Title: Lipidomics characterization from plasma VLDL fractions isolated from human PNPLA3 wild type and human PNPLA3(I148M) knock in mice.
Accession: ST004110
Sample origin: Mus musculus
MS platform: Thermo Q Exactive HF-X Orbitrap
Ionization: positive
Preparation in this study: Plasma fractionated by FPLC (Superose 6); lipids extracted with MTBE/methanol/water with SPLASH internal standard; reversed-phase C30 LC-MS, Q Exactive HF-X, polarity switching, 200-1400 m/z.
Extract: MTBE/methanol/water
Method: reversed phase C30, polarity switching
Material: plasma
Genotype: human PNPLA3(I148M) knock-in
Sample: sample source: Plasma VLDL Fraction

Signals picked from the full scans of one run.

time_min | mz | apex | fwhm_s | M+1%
11.99 | 399.3084 | 2.7e5 | 26 | -
11.99 | 758.6780 | 2.6e5 | 9 | -
11.99 | 328.2540 | 2.4e5 | 43 | -
11.99 | 415.3033 | 2.2e5 | 90 | -
11.99 | 227.1870 | 2.0e5 | 152 | -
12.01 | 743.6783 | 1.1e6 | 6 | -
12.01 | 209.1763 | 1.1e6 | 332 | -
12.01 | 239.1867 | 6.8e5 | 326 | -
12.01 | 226.1744 | 4.6e5 | 221 | -
12.01 | 798.7209 | 4.3e5 | 7 | -
12.01 | 814.7154 | 3.4e5 | 10 | -
12.01 | 207.1604 | 2.7e5 | 267 | -
12.01 | 205.1449 | 2.6e5 | 247 | -
12.01 | 443.3345 | 2.3e5 | 11 | -
12.01 | 211.1806 | 2.3e5 | 89 | -
12.01 | 221.1760 | 1.8e5 | 4 | -
12.02 | 770.6909 | 9.8e5 | 8 | 42
12.02 | 769.6919 | 7.7e5 | 5 | -
12.02 | 755.6786 | 5.6e5 | 4 | -
12.02 | 731.6878 | 5.1e5 | 8 | -
12.02 | 709.6912 | 4.4e5 | 3 | -
12.02 | 744.7015 | 3.4e5 | 8 | -
12.02 | 800.7266 | 3.4e5 | 4 | -
12.02 | 246.1015 | 3.3e5 | 153 | -
12.02 | 213.1963 | 3.2e5 | 252 | -
12.02 | 246.1279 | 3.0e5 | 287 | -
12.02 | 772.5302 | 2.6e5 | 6 | -
12.04 | 859.7619 | 1.1e6 | 6 | 55
12.04 | 745.6573 | 8.6e5 | 3 | -
12.04 | 753.7204 | 6.5e5 | 3 | -
12.04 | 790.6871 | 4.8e5 | 8 | -
12.04 | 508.5823 | 3.1e5 | 3 | -
12.05 | 268.0143 | 3.9e5 | 25 | -
12.05 | 761.6902 | 2.6e5 | 3 | -
12.06 | 766.5732 | 4.1e5 | 15 | -
12.08 | 878.5764 | 1.0e6 | 5 | -
12.08 | 311.0453 | 3.1e5 | 85 | -
12.09 | 825.5427 | 1.1e6 | 9 | -
12.11 | 224.9533 | 7.1e5 | 8 | -
12.11 | 301.4886 | 3.9e5 | 22 | -
12.12 | 807.4085 | 9.3e5 | 8 | -
12.12 | 772.5767 | 6.4e5 | 14 | -
12.14 | 807.9964 | 8.2e5 | 6 | -
12.14 | 896.5413 | 6.5e5 | 16 | 90
12.14 | 813.4959 | 5.2e5 | 8 | -
12.15 | 806.4315 | 9.5e5 | 10 | 99
12.17 | 890.5243 | 7.8e5 | 7 | -
12.17 | 826.5456 | 5.7e5 | 13 | -
12.17 | 246.1012 | 5.2e5 | 14 | -
12.19 | 224.9494 | 1.0e6 | 15 | -
12.19 | 758.5652 | 3.7e5 | 4 | -
12.21 | 850.6058 | 8.9e5 | 14 | -
12.21 | 454.3740 | 5.2e5 | 21 | -
12.21 | 242.0348 | 3.1e5 | 12 | -
12.22 | 904.5907 | 7.0e5 | 7 | -
12.22 | 704.6568 | 6.6e5 | 17 | -
12.22 | 685.5896 | 5.1e5 | 5 | -
12.24 | 208.1478 | 1.2e6 | 10 | -
12.24 | 831.0703 | 8.4e5 | 8 | 143
12.24 | 208.3984 | 6.6e5 | 11 | -
12.24 | 683.6569 | 4.5e5 | 16 | -
12.24 | 234.0971 | 4.5e5 | 16 | -
12.24 | 435.7695 | 4.2e5 | 7 | -
12.25 | 208.3925 | 8.4e5 | 11 | -
12.25 | 859.7605 | 8.1e5 | 8 | -
12.25 | 807.0065 | 6.4e5 | 6 | -
12.25 | 718.6459 | 5.4e5 | 15 | -
12.25 | 600.4688 | 4.8e5 | 17 | -
12.25 | 644.4948 | 4.4e5 | 9 | -
12.25 | 700.6379 | 4.1e5 | 14 | -
12.25 | 230.1240 | 2.4e5 | 14 | -
12.25 | 221.1397 | 2.3e5 | 12 | -
12.27 | 657.5928 | 9.9e5 | 18 | -
12.27 | 683.6099 | 7.2e5 | 35 | 64
12.27 | 227.1137 | 4.5e5 | 19 | -
12.27 | 745.5609 | 4.2e5 | 16 | -
12.28 | 224.9525 | 6.5e5 | 8 | -
12.28 | 391.2842 | 6.0e5 | 17 | -
12.28 | 681.5800 | 4.3e5 | 11 | -
12.28 | 790.5764 | 3.8e5 | 8 | -
12.30 | 429.3729 | 7.7e5 | 22 | -
12.30 | 240.1147 | 6.8e5 | 11 | -
12.30 | 873.5496 | 6.3e5 | 4 | -
12.30 | 699.6045 | 6.1e5 | 18 | -
12.30 | 424.3633 | 5.7e5 | 19 | -
12.30 | 395.3515 | 4.7e5 | 12 | -
12.31 | 778.5775 | 5.1e5 | 12 | -
12.31 | 214.2165 | 5.0e5 | 20 | -
12.31 | 352.3209 | 4.3e5 | 17 | -
12.31 | 408.3684 | 3.9e5 | 11 | -
12.31 | 746.6979 | 3.7e5 | 9 | -
12.31 | 327.1775 | 2.0e5 | 8 | -
12.33 | 613.5201 | 9.2e5 | 8 | -
12.33 | 251.1114 | 8.7e5 | 10 | -
12.33 | 445.3677 | 8.1e5 | 22 | -
12.33 | 349.2948 | 7.3e5 | 19 | -
12.33 | 679.5760 | 7.2e5 | 10 | -
12.33 | 436.3576 | 6.5e5 | 17 | -
12.33 | 792.5533 | 6.5e5 | 9 | -
12.33 | 269.0646 | 5.9e5 | 11 | -
12.33 | 353.1545 | 5.9e5 | 12 | -
12.33 | 265.0907 | 5.7e5 | 9 | -
12.33 | 279.1063 | 5.6e5 | 11 | -
12.33 | 237.0959 | 5.1e5 | 11 | -
12.33 | 281.1220 | 4.7e5 | 10 | -
12.33 | 237.1711 | 4.6e5 | 10 | -
12.33 | 223.1552 | 4.5e5 | 17 | -
12.33 | 211.1328 | 4.5e5 | 12 | -
12.33 | 315.1776 | 4.5e5 | 12 | -
12.33 | 860.7645 | 4.4e5 | 10 | -
12.33 | 284.2946 | 4.4e5 | 15 | -
12.33 | 206.1034 | 4.2e5 | 12 | -
12.33 | 281.1972 | 3.5e5 | 12 | -
12.33 | 339.1389 | 3.5e5 | 11 | -
12.33 | 283.1758 | 3.1e5 | 8 | -
12.33 | 367.1704 | 2.8e5 | 12 | -
12.33 | 276.1069 | 2.8e5 | 7 | -
12.33 | 411.3510 | 2.5e5 | 9 | -
12.34 | 261.1097 | 1.0e6 | 11 | -
12.34 | 343.1727 | 1.0e6 | 12 | -
12.34 | 338.3415 | 1.0e6 | 11 | -
12.34 | 211.1168 | 9.3e5 | 11 | -
12.34 | 521.5046 | 9.0e5 | 14 | 35
12.34 | 223.0699 | 7.5e5 | 12 | -
12.34 | 274.2740 | 6.8e5 | 11 | -
12.34 | 283.0802 | 6.4e5 | 11 | -
12.34 | 209.1016 | 6.3e5 | 7 | -
12.34 | 204.0980 | 6.0e5 | 10 | -
12.34 | 290.2689 | 5.6e5 | 13 | -
12.34 | 299.1826 | 4.8e5 | 10 | -
12.34 | 279.2542 | 4.5e5 | 12 | -
12.34 | 755.6787 | 4.2e5 | 8 | -
12.34 | 381.1493 | 4.2e5 | 12 | -
12.34 | 721.5870 | 4.1e5 | 9 | 53
12.34 | 496.4211 | 4.1e5 | 14 | -
12.34 | 205.1296 | 3.2e5 | 7 | -
12.34 | 360.1802 | 3.1e5 | 8 | -
12.34 | 494.4767 | 3.1e5 | 5 | -
12.34 | 299.1100 | 3.1e5 | 6 | -
12.34 | 323.2985 | 2.7e5 | 9 | -
12.34 | 371.2770 | 2.7e5 | 7 | -
12.34 | 223.1177 | 2.6e5 | 8 | -
12.36 | 305.2685 | 1.0e6 | 17 | -
12.36 | 795.5722 | 5.8e5 | 6 | -
12.36 | 273.1670 | 5.5e5 | 10 | -
12.36 | 208.1193 | 5.4e5 | 10 | -
12.36 | 213.1345 | 5.3e5 | 13 | -
12.36 | 346.3331 | 5.1e5 | 6 | -
12.36 | 658.5972 | 4.9e5 | 18 | -
12.36 | 376.3186 | 4.4e5 | 7 | -
12.36 | 211.1917 | 4.3e5 | 14 | -
12.36 | 227.1502 | 4.1e5 | 9 | -
12.36 | 244.1908 | 4.0e5 | 17 | -
12.36 | 446.3713 | 3.9e5 | 11 | -
12.36 | 364.3421 | 3.9e5 | 4 | -
12.36 | 282.1173 | 3.8e5 | 6 | -
12.36 | 556.5307 | 3.6e5 | 12 | -
12.36 | 256.1755 | 3.5e5 | 6 | -
12.36 | 282.2791 | 3.4e5 | 14 | -
12.36 | 285.1308 | 3.4e5 | 10 | -
12.36 | 266.1727 | 2.9e5 | 7 | -
12.36 | 212.1493 | 2.8e5 | 8 | -
12.36 | 279.0930 | 2.8e5 | 6 | -
12.36 | 277.2385 | 2.4e5 | 6 | -
12.37 | 202.1298 | 8.6e5 | 13 | -
12.37 | 775.6961 | 6.1e5 | 15 | -
12.37 | 770.6915 | 5.7e5 | 13 | -
12.37 | 350.3264 | 5.6e5 | 18 | -
12.37 | 215.1255 | 4.5e5 | 9 | -
12.37 | 744.6753 | 4.2e5 | 7 | -
12.37 | 761.6887 | 4.2e5 | 8 | -
12.37 | 763.5372 | 3.0e5 | 4 | -
12.37 | 786.6860 | 2.9e5 | 5 | -
12.37 | 209.1537 | 2.7e5 | 5 | -
12.37 | 275.1230 | 2.4e5 | 6 | -
12.37 | 661.5296 | 2.2e5 | 6 | -
12.38 | 209.1761 | 1.1e6 | 19 | -
12.38 | 734.5133 | 1.1e6 | 6 | 45
12.38 | 739.5999 | 9.6e5 | 7 | 68
12.38 | 217.1047 | 6.5e5 | 12 | -
12.38 | 225.1346 | 6.3e5 | 14 | -
12.38 | 769.6922 | 5.2e5 | 12 | -
12.38 | 743.6761 | 5.1e5 | 12 | -
12.38 | 331.1723 | 3.6e5 | 13 | -
12.38 | 818.6056 | 3.2e5 | 5 | -
12.38 | 285.1673 | 2.9e5 | 7 | -
12.38 | 304.2493 | 2.5e5 | 7 | -
12.38 | 251.1500 | 2.5e5 | 6 | -
12.38 | 354.3366 | 2.2e5 | 5 | -
12.38 | 214.1300 | 2.0e5 | 8 | -
12.40 | 408.3085 | 9.4e5 | 10 | -
12.40 | 327.2505 | 7.1e5 | 12 | -
12.40 | 253.1658 | 6.6e5 | 12 | -
12.40 | 748.5285 | 6.2e5 | 5 | -
12.40 | 422.3419 | 5.9e5 | 33 | -
12.40 | 916.5920 | 5.6e5 | 4 | -
12.40 | 796.5835 | 5.3e5 | 11 | -
12.40 | 250.1778 | 4.7e5 | 12 | -
12.40 | 226.1801 | 4.6e5 | 17 | -
12.40 | 386.3782 | 4.6e5 | 9 | -
